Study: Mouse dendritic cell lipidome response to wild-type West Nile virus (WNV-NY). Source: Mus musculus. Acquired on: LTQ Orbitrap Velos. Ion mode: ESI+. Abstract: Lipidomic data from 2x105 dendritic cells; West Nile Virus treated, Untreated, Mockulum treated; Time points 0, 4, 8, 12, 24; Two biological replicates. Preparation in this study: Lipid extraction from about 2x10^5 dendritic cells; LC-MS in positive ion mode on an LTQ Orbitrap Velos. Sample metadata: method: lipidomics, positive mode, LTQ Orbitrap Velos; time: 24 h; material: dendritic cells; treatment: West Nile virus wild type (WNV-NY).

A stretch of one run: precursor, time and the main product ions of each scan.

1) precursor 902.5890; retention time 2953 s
# VS (> 50 %)
885.737
# S (15–50 %)
842.704	782.722	709.401	623.458	621.386	603.686
# M (4–15 %)
884.457	857.687	846.601	829.388	754.395	716.548	702.469	683.168	679.207	661.647	618.040	602.610	601.626	590.205	339.408

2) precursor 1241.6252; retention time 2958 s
# VS (> 50 %)
621.366
# S (15–50 %)
1224.965	1205.812	1200.020	1197.806	1153.898	1127.133	1111.041	1010.807	953.000	895.694	836.647	585.274	542.429	531.345	349.066
# M (4–15 %)
1156.703	1109.106	1050.688	963.637	943.679	835.411

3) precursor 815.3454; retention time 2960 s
# VS (> 50 %)
195.038
# S (15–50 %)
116.969
# M (4–15 %)
219.176	184.075

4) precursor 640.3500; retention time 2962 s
# VS (> 50 %)
623.316	584.392
# S (15–50 %)
434.167	433.137
# M (4–15 %)
595.500	585.370	583.315	567.394	388.196	387.189	220.207	219.136
# W (≤ 4 %)
624.157	593.101	577.603	528.249	503.679	435.393	407.120	381.234	353.217	332.319

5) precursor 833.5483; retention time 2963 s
# VS (> 50 %)
219.176
# S (15–50 %)
362.174	163.113
# M (4–15 %)
468.217	184.075
# W (≤ 4 %)
524.279	380.185	344.163	117.092	107.050

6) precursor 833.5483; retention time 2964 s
# VS (> 50 %)
704.404
# S (15–50 %)
760.451	686.489
# M (4–15 %)
798.510	742.416	705.068	703.262	648.326	542.333	486.361	219.160
# W (≤ 4 %)
592.309	524.464

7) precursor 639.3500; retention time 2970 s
# VS (> 50 %)
331.133
# S (15–50 %)
583.256	527.190	433.157	387.196	377.095	369.184	219.176	181.028	117.011
# M (4–15 %)
621.290	582.242	526.191	510.178	509.175	395.094	394.092	339.031	321.032	275.069	175.016	147.022

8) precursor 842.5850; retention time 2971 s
# VS (> 50 %)
824.678	807.803	786.614
# S (15–50 %)
813.531	798.015	787.628	783.716	753.329	727.192	713.508	702.834	636.714	635.522	624.283	613.719	587.568	547.196	503.335	441.683	438.000	430.344	328.761

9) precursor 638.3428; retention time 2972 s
# VS (> 50 %)
621.333	582.274
# M (4–15 %)
581.292
# W (≤ 4 %)
622.097	583.280

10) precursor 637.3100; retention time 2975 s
# VS (> 50 %)
581.247
# S (15–50 %)
525.184	393.089
# M (4–15 %)
637.307	469.121	337.026
# W (≤ 4 %)
239.049	147.118

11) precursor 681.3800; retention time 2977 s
# VS (> 50 %)
622.435
# S (15–50 %)
397.228
# M (4–15 %)
663.539	628.304	623.302	621.538	509.280	480.491	423.449
# W (≤ 4 %)
646.601	645.162	624.379	619.480	587.689	540.450	493.443	475.277	465.539	369.286	341.312	209.069	195.049

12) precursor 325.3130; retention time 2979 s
# VS (> 50 %)
325.310
# S (15–50 %)
271.265	123.118	111.118	109.102	97.102	95.086
# M (4–15 %)
307.301	269.156	257.250	253.255	235.245	151.149	149.134	137.134	135.118	125.133
# W (≤ 4 %)
179.180	177.166	165.165	111.081	103.076

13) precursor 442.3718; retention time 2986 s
# VS (> 50 %)
387.118
# M (4–15 %)
442.370	311.086	280.113	266.185	175.219
# W (≤ 4 %)
329.061

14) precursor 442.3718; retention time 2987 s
# VS (> 50 %)
424.384
# S (15–50 %)
425.426	387.136	369.250	313.172
# M (4–15 %)
219.142
# W (≤ 4 %)
426.358	412.795	406.391	397.340	383.424	368.127	358.081

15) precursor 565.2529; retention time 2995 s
# VS (> 50 %)
509.209
# S (15–50 %)
335.153
# M (4–15 %)
453.142	279.176	271.195	215.178
# W (≤ 4 %)
281.259	241.168

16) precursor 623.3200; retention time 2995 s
# VS (> 50 %)
623.323
# S (15–50 %)
434.161
# M (4–15 %)
435.164	433.158
# W (≤ 4 %)
567.260	566.255	510.195	379.098	378.098	377.095	322.036	321.031	296.116	295.112	246.004	245.000	239.048	223.054	190.169	189.166	148.122	147.118

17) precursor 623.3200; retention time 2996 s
# VS (> 50 %)
567.285	434.186	433.189
# S (15–50 %)
566.320	511.208	510.279	435.168	417.181
# M (4–15 %)
509.234	454.167	453.264	378.079	377.078	361.091	352.182	336.219	321.056	296.122	295.028	280.089	279.099	272.247

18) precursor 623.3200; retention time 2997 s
# VS (> 50 %)
434.214	433.220
# S (15–50 %)
567.312	566.339	511.237	510.253	435.217	417.233
# M (4–15 %)
565.350	509.278	454.206	378.169	377.147	361.158	352.217	351.205	321.064	296.126	295.122	280.139	279.113	272.212

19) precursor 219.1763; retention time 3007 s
# VS (> 50 %)
163.163
# M (4–15 %)
145.190	141.022
# W (≤ 4 %)
201.225

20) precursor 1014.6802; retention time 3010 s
# VS (> 50 %)
996.513	930.678	822.220	733.668	730.899	706.638	677.207	621.735	532.580	466.469	242.249
# S (15–50 %)
997.423	978.497	973.246	907.555	874.857	643.523	576.623	472.454	393.386	349.417	204.185

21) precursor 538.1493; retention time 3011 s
# VS (> 50 %)
282.281
# S (15–50 %)
310.313	301.061	299.308	254.250
# M (4–15 %)
417.036	346.976	332.122	311.320	300.064	299.063	283.285	283.050	281.298	281.052	167.057	149.046
# W (≤ 4 %)
440.217	300.310	282.050	109.102	104.108

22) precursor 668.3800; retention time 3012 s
# VS (> 50 %)
623.322
# S (15–50 %)
567.258	511.195
# M (4–15 %)
622.319	566.255	510.193	336.183
# W (≤ 4 %)
509.189	337.186	335.179	280.120	272.211

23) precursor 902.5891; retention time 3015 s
# VS (> 50 %)
885.811	603.663
# S (15–50 %)
884.466	857.597	842.759	835.721	791.481	756.358	673.127	632.590	621.288	589.177	453.242	430.418	311.270	310.348
# M (4–15 %)
870.790	826.662	817.442	758.379	469.280	360.848

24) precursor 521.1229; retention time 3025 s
# VS (> 50 %)
503.403	449.451	281.127
# S (15–50 %)
502.585	431.443	299.070	297.107	223.076
# M (4–15 %)
512.516	505.223	504.313	485.276	447.405	407.382	405.463	403.489	310.192	283.150	282.286	265.314	264.289	207.056

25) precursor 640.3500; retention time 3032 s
# VS (> 50 %)
584.258	133.087
# S (15–50 %)
583.251	434.159	433.154	388.200	387.196	177.113
# M (4–15 %)
622.280	555.000	528.195	527.190	436.944	376.148	332.134	216.779	175.132	126.987

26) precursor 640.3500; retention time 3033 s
# VS (> 50 %)
623.486
# S (15–50 %)
622.820	584.319
# M (4–15 %)
583.447	434.295	433.251
# W (≤ 4 %)
624.378	595.576	577.568	387.337

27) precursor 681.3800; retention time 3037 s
# VS (> 50 %)
622.350
# S (15–50 %)
621.339
# M (4–15 %)
673.144	664.461	663.383	625.590	623.248	425.270	415.270
# W (≤ 4 %)
651.384	646.273	627.278	623.990	616.140	573.590	565.199	557.552	529.264	422.129	405.323	397.350	237.184

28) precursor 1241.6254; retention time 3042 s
# VS (> 50 %)
621.493
# S (15–50 %)
1197.575	1156.690	855.499	581.551
# M (4–15 %)
1225.003	1201.052	1196.882	984.820	743.279	622.329	482.238
# W (≤ 4 %)
509.392

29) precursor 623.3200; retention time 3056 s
# VS (> 50 %)
623.322
# S (15–50 %)
434.160
# M (4–15 %)
435.163	433.157
# W (≤ 4 %)
567.257	566.254	510.194	379.098	378.098	377.094	352.177	322.035	321.030	296.115	295.111	246.002	244.999	239.048	190.168	189.165	148.121	147.118

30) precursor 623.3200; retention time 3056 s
# VS (> 50 %)
434.198	433.194
# S (15–50 %)
567.320	566.328	511.234	510.253	435.173	417.189
# M (4–15 %)
565.433	509.305	454.157	453.219	423.435	378.119	377.125	361.024	352.207	351.254	336.163	296.110	295.093	272.177

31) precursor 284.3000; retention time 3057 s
# VS (> 50 %)
267.271
# S (15–50 %)
266.283	248.158
# M (4–15 %)
252.170	214.248	158.141	157.189	136.135	102.125
# W (≤ 4 %)
265.329	240.231	223.158	213.234	172.190	171.197	165.184	156.176	140.050	116.121

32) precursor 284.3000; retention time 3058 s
# VS (> 50 %)
267.291	249.246
# S (15–50 %)
266.273	248.289
# M (4–15 %)
200.228	186.174	165.192	158.167	88.060
# W (≤ 4 %)
241.180	229.011	223.204	182.217	178.172	164.153	152.091	143.053	130.163	112.123	97.122

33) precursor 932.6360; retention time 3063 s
# VS (> 50 %)
915.719	770.673	449.746
# S (15–50 %)
887.301	840.541	837.388	803.435	793.274	789.677	774.178	701.668	661.590	645.457	621.457	595.394	531.458	452.326	442.452	423.443	311.229	287.921	283.302

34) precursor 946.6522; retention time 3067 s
# VS (> 50 %)
621.321	326.337
# M (4–15 %)
929.884	920.294	899.637	886.810	817.076
# W (≤ 4 %)
931.926	928.732	905.728	892.494	890.578	838.992	824.650	663.788	651.651	591.550	589.654	565.191	395.428	353.865	339.341

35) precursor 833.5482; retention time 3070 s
# VS (> 50 %)
648.286	592.281
# S (15–50 %)
704.297
# M (4–15 %)
649.130	647.115	591.375
# W (≤ 4 %)
702.969	486.269	219.122

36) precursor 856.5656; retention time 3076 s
# VS (> 50 %)
838.811	637.559
# S (15–50 %)
839.640	821.652	798.569	796.649	792.742	725.310	700.636	666.360	639.505	638.409	636.375	560.462	466.411	424.324	407.401	328.708	311.074	261.760	233.111	184.068

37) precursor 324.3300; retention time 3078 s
# VS (> 50 %)
271.264
# S (15–50 %)
307.322	306.318	253.298
# M (4–15 %)
269.251	268.226	156.025
# W (≤ 4 %)
293.297	272.002	213.186	149.063	123.147	111.104	109.144

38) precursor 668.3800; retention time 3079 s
# VS (> 50 %)
623.322
# S (15–50 %)
567.259	511.195
# M (4–15 %)
622.319	566.255	510.193	336.183
# W (≤ 4 %)
612.299	337.185	335.180	280.120

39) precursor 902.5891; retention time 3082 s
# VS (> 50 %)
621.284	603.589
# S (15–50 %)
886.006	885.036	857.722	846.475	830.725	771.471	737.377	710.782	692.296	672.421	640.479	631.811	622.186	604.359	599.459	589.730	558.422	523.445	287.005	234.117

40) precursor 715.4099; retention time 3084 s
# VS (> 50 %)
715.411	603.285
# S (15–50 %)
659.347
# M (4–15 %)
547.222

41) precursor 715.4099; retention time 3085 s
# VS (> 50 %)
659.359
# M (4–15 %)
603.310
# W (≤ 4 %)
660.371

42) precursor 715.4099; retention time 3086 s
# VS (> 50 %)
659.420
# M (4–15 %)
603.336
# W (≤ 4 %)
660.528

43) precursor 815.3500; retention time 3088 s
# VS (> 50 %)
195.038
# S (15–50 %)
219.176	116.969
# M (4–15 %)
334.178	233.156	184.075

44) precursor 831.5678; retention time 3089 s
# VS (> 50 %)
325.324	231.176	219.176
# S (15–50 %)
460.154
# M (4–15 %)
516.217
# W (≤ 4 %)
572.280	337.218	331.135	325.223	227.213	220.179	184.075	175.113

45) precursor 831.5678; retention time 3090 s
# VS (> 50 %)
775.533	231.121
# S (15–50 %)
796.500	219.133
# M (4–15 %)
795.669	740.362	628.334	572.314	516.200
# W (≤ 4 %)
813.608	702.362	684.351	393.379	203.094	175.074

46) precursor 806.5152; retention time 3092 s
# VS (> 50 %)
806.514
# S (15–50 %)
370.177
# M (4–15 %)
588.346	184.075	152.008
# W (≤ 4 %)
241.158	219.176

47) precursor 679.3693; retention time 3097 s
# VS (> 50 %)
661.388	621.343	565.535	380.279	365.414
# S (15–50 %)
623.435	594.316	267.062	184.239
# M (4–15 %)
530.451

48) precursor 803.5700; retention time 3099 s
# VS (> 50 %)
220.179	219.176
# S (15–50 %)
221.182
# M (4–15 %)
770.957	595.570	549.786	534.974	483.369	453.099	397.105	365.825	331.148	320.777	273.841	260.837	170.164	163.213	151.149	137.909

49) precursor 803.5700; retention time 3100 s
# VS (> 50 %)
220.104	219.128
# S (15–50 %)
786.612	221.105
# M (4–15 %)
785.847	784.745	730.405	729.309	204.155	203.081
# W (≤ 4 %)
674.339

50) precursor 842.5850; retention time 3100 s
# VS (> 50 %)
824.655	806.885	786.318	635.578	569.701	339.413	291.280
# S (15–50 %)
825.499	807.855	787.403	731.510	690.628	657.628	643.992	632.577	615.835	574.358	549.040	496.523	481.940	424.154	233.187

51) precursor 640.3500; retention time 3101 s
# VS (> 50 %)
623.377
# S (15–50 %)
584.391
# M (4–15 %)
622.675	583.388	434.275	433.147	388.271
# W (≤ 4 %)
624.387	605.415	585.349	582.546	387.283

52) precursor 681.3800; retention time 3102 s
# VS (> 50 %)
622.422
# M (4–15 %)
663.564	646.434	625.524	621.277	616.253	487.051
# W (≤ 4 %)
664.382	618.486	608.454	603.303	523.541	479.577

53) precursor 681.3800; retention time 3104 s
# VS (> 50 %)
622.376
# M (4–15 %)
664.591	663.580	646.094	628.312	625.431	623.351	621.391
# W (≤ 4 %)
673.100	654.531	646.801	636.730	627.185	616.340	453.026	219.206

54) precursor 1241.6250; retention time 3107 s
# VS (> 50 %)
621.409
# S (15–50 %)
526.026
# M (4–15 %)
1203.686	1197.847	1158.367	1076.168	1024.742	886.153	862.980	831.637	808.700	795.583	776.782
# W (≤ 4 %)
1223.856	884.537	312.315

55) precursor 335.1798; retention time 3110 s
# VS (> 50 %)
279.154	243.214
# S (15–50 %)
271.248	223.068
# M (4–15 %)
317.332	281.222	277.170	215.135	213.184	205.082
# W (≤ 4 %)
305.277	280.020	253.299	249.075	192.988

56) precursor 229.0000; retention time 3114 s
# VS (> 50 %)
147.025
# S (15–50 %)
210.975	165.030
# M (4–15 %)
83.114
# W (≤ 4 %)
199.033	117.065	99.069

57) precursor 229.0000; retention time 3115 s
# VS (> 50 %)
147.027
# S (15–50 %)
211.010	165.050
# M (4–15 %)
83.059
# W (≤ 4 %)
198.993	117.128

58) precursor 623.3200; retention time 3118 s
# VS (> 50 %)
623.322
# S (15–50 %)
434.161
# M (4–15 %)
435.163	433.157
# W (≤ 4 %)
566.253	510.191	379.100	378.097	377.094	352.180	321.032	296.115	295.112	246.003	244.999	240.052	239.048	223.053	190.168	189.165	148.121	147.118

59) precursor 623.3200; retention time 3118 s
# VS (> 50 %)
567.316	434.209	433.205
# S (15–50 %)
566.313	511.268	510.253	435.210	417.161
# M (4–15 %)
509.376	454.241	378.212	377.126	361.126	352.214	351.219	337.237	336.234	321.074	279.130	272.229	271.208	239.021

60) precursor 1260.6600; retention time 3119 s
# VS (> 50 %)
1216.245	1189.055	950.774	906.677	779.562	683.526
# S (15–50 %)
1248.509	1054.054	1052.895	981.575	978.760	891.998
# M (4–15 %)
802.413
